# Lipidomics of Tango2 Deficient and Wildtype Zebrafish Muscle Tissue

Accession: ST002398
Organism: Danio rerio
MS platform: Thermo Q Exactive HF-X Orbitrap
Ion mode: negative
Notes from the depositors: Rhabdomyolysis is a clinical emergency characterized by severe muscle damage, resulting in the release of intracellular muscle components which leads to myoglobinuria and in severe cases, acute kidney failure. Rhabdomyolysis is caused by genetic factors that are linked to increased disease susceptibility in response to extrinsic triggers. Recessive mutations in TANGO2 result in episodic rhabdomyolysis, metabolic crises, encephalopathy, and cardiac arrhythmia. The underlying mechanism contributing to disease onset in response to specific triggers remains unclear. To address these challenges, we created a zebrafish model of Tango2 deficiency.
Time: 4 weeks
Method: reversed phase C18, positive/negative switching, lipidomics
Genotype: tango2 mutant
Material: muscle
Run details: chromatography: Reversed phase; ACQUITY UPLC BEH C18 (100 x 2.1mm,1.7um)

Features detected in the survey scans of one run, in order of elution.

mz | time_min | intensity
863.6070 | 13.41 | 4.1e5
471.0250 | 13.41 | 3.1e5
762.6020 | 13.44 | 2.1e5
242.9865 | 13.44 | 1.7e5
696.6526 | 13.46 | 1.1e6
650.6475 | 13.46 | 6.2e5
563.5784 | 13.46 | 4.3e5
720.6914 | 13.46 | 3.5e5
766.6955 | 13.46 | 3.4e5
813.0726 | 13.46 | 3.1e5
890.8679 | 13.46 | 2.5e5
348.9911 | 13.46 | 2.4e5
323.0125 | 13.46 | 2.3e5
675.6692 | 13.46 | 2.2e5
577.5947 | 13.48 | 1.2e6
694.6751 | 13.48 | 1.0e6
740.6795 | 13.48 | 3.0e5
374.2451 | 13.48 | 2.7e5
361.0093 | 13.48 | 2.4e5
423.0074 | 13.48 | 2.0e5
223.8392 | 13.50 | 1.8e5
864.5444 | 13.53 | 4.4e5
970.7529 | 13.53 | 4.2e5
885.8672 | 13.53 | 3.5e5
862.5430 | 13.53 | 3.2e5
708.6535 | 13.55 | 6.8e5
218.9102 | 13.55 | 5.7e5
662.6478 | 13.55 | 5.4e5
300.9911 | 13.55 | 2.0e5
278.9871 | 13.55 | 1.7e5
345.0154 | 13.55 | 1.4e5
692.6590 | 13.57 | 6.0e5
434.0263 | 13.57 | 3.1e5
435.0074 | 13.57 | 2.6e5
204.9891 | 13.57 | 2.6e5
271.0002 | 13.57 | 2.1e5
537.7940 | 13.57 | 2.0e5
541.0290 | 13.57 | 1.7e5
368.9974 | 13.57 | 1.4e5
884.7138 | 13.59 | 9.5e5
724.6842 | 13.59 | 6.6e5
929.8940 | 13.59 | 3.6e5
787.7932 | 13.59 | 3.3e5
266.9867 | 13.59 | 3.2e5
691.6996 | 13.59 | 2.6e5
203.7990 | 13.59 | 2.2e5
415.0178 | 13.59 | 2.2e5
206.9725 | 13.59 | 2.1e5
403.0010 | 13.59 | 1.9e5
412.8524 | 13.59 | 1.8e5
465.7873 | 13.59 | 1.8e5
301.8633 | 13.59 | 1.7e5
415.0019 | 13.59 | 1.7e5
511.0380 | 13.59 | 1.7e5
282.9813 | 13.59 | 1.7e5
331.0001 | 13.59 | 1.6e5
1443.9355 | 13.61 | 6.0e5
390.8709 | 13.61 | 2.3e5
845.8360 | 13.64 | 1.1e6
989.9512 | 13.64 | 2.8e5
324.9907 | 13.64 | 2.4e5
901.8997 | 13.66 | 1.1e6
341.0032 | 13.66 | 3.5e5
612.0391 | 13.66 | 3.1e5
725.6437 | 13.66 | 2.9e5
291.0063 | 13.66 | 2.1e5
355.0194 | 13.66 | 2.1e5
318.9816 | 13.66 | 1.6e5
863.5420 | 13.68 | 1.1e6
323.0126 | 13.68 | 2.4e5
843.8568 | 13.68 | 2.4e5
744.5585 | 13.68 | 2.0e5
389.0044 | 13.68 | 1.6e5
377.0043 | 13.68 | 1.6e5
334.9939 | 13.68 | 1.6e5
325.0089 | 13.68 | 1.5e5
218.9163 | 13.71 | 4.7e5
971.9412 | 13.71 | 3.1e5
957.9240 | 13.71 | 2.6e5
710.6677 | 13.71 | 1.9e5
708.6899 | 13.73 | 5.9e5
216.9888 | 13.73 | 4.2e5
920.1670 | 13.73 | 3.1e5
540.7900 | 13.73 | 2.0e5
305.0027 | 13.73 | 2.0e5
425.0043 | 13.73 | 1.6e5
393.0162 | 13.73 | 1.5e5
899.8816 | 13.75 | 8.4e5
941.9311 | 13.75 | 2.2e5
358.9940 | 13.75 | 2.2e5
417.0158 | 13.75 | 2.0e5
501.0356 | 13.75 | 1.8e5
731.7293 | 13.75 | 1.7e5
368.9976 | 13.75 | 1.6e5
917.8916 | 13.77 | 8.7e5
722.6693 | 13.77 | 8.4e5
676.6643 | 13.77 | 5.2e5
1494.9586 | 13.77 | 2.6e5
455.0130 | 13.77 | 2.0e5
738.7016 | 13.79 | 9.6e5
218.9090 | 13.79 | 5.9e5
946.9268 | 13.79 | 3.7e5
301.6748 | 13.79 | 3.7e5
240.9893 | 13.79 | 2.0e5
915.9138 | 13.82 | 9.8e5
308.9973 | 13.82 | 2.5e5
421.0101 | 13.82 | 2.0e5
437.0034 | 13.82 | 1.9e5
209.8335 | 13.82 | 1.8e5
437.0221 | 13.82 | 1.8e5
913.8974 | 13.84 | 1.0e6
789.5501 | 13.84 | 2.5e5
838.5577 | 13.84 | 1.7e5
633.6579 | 13.86 | 1.2e6
605.6262 | 13.86 | 5.5e5
932.9114 | 13.86 | 2.9e5
397.2268 | 13.86 | 2.3e5
540.0377 | 13.88 | 2.5e5
461.7929 | 13.88 | 2.4e5
303.0063 | 13.88 | 1.6e5
971.9407 | 13.91 | 4.3e5
610.2059 | 13.91 | 2.5e5
283.0002 | 13.91 | 2.5e5
223.8391 | 13.91 | 2.4e5
609.5583 | 13.91 | 2.4e5
394.9950 | 13.91 | 1.8e5
324.9906 | 13.91 | 1.8e5
722.7065 | 13.93 | 9.8e5
259.8162 | 13.93 | 5.6e5
862.5408 | 13.93 | 3.4e5
261.7753 | 13.93 | 3.0e5
1470.9550 | 13.93 | 2.6e5
367.0347 | 13.93 | 2.6e5
254.9864 | 13.93 | 2.3e5
487.0203 | 13.93 | 2.1e5
218.9076 | 13.95 | 4.5e5
323.8113 | 13.95 | 3.1e5
861.6244 | 13.95 | 2.4e5
373.0099 | 13.95 | 2.4e5
250.9943 | 13.95 | 2.0e5
296.9969 | 13.95 | 1.8e5
228.9693 | 13.95 | 1.8e5
343.0190 | 13.95 | 1.6e5
1445.9501 | 13.97 | 6.8e5
1495.9671 | 13.97 | 4.9e5
972.9454 | 13.97 | 2.4e5
390.8706 | 13.97 | 1.8e5
459.0081 | 13.97 | 1.2e5
862.5830 | 13.99 | 7.1e5
972.7665 | 13.99 | 4.9e5
549.8468 | 13.99 | 2.6e5
539.0322 | 13.99 | 2.5e5
351.0065 | 13.99 | 1.9e5
617.6262 | 14.02 | 2.9e5
232.9842 | 14.02 | 2.0e5
1016.9705 | 14.02 | 1.7e5
220.9841 | 14.02 | 1.7e5
887.8817 | 14.04 | 1.0e6
201.9406 | 14.04 | 2.3e5
540.7885 | 14.04 | 1.8e5
437.0226 | 14.04 | 1.7e5
863.5308 | 14.06 | 1.1e6
943.9475 | 14.06 | 8.0e5
1469.9513 | 14.06 | 4.0e5
226.9712 | 14.06 | 2.5e5
206.9725 | 14.06 | 1.9e5
244.9842 | 14.06 | 1.6e5
346.9939 | 14.06 | 1.5e5
794.0738 | 14.08 | 3.8e5
365.0031 | 14.08 | 2.8e5
301.6723 | 14.08 | 2.7e5
381.0155 | 14.08 | 2.0e5
330.9998 | 14.08 | 1.8e5
430.9934 | 14.08 | 1.5e5
357.0149 | 14.08 | 1.3e5
863.5908 | 14.11 | 3.3e5
861.5975 | 14.11 | 2.6e5
314.9872 | 14.11 | 1.6e5
222.9991 | 14.11 | 1.4e5
941.9310 | 14.13 | 7.4e5
796.0859 | 14.13 | 2.2e5
569.0244 | 14.13 | 2.1e5
323.0126 | 14.13 | 1.9e5
209.8338 | 14.13 | 1.7e5
736.7224 | 14.15 | 5.2e5
901.9005 | 14.15 | 4.3e5
1666.9640 | 14.15 | 3.3e5
432.9900 | 14.15 | 1.8e5
274.9939 | 14.15 | 1.6e5
383.0135 | 14.15 | 1.5e5
959.9407 | 14.17 | 9.7e5
987.9742 | 14.17 | 3.2e5
612.0399 | 14.17 | 2.1e5
201.8347 | 14.17 | 1.7e5
281.0027 | 14.17 | 1.3e5
1471.9675 | 14.19 | 5.1e5
823.0754 | 14.19 | 3.7e5
440.9967 | 14.19 | 3.1e5
246.9997 | 14.19 | 2.9e5
465.7873 | 14.19 | 2.4e5
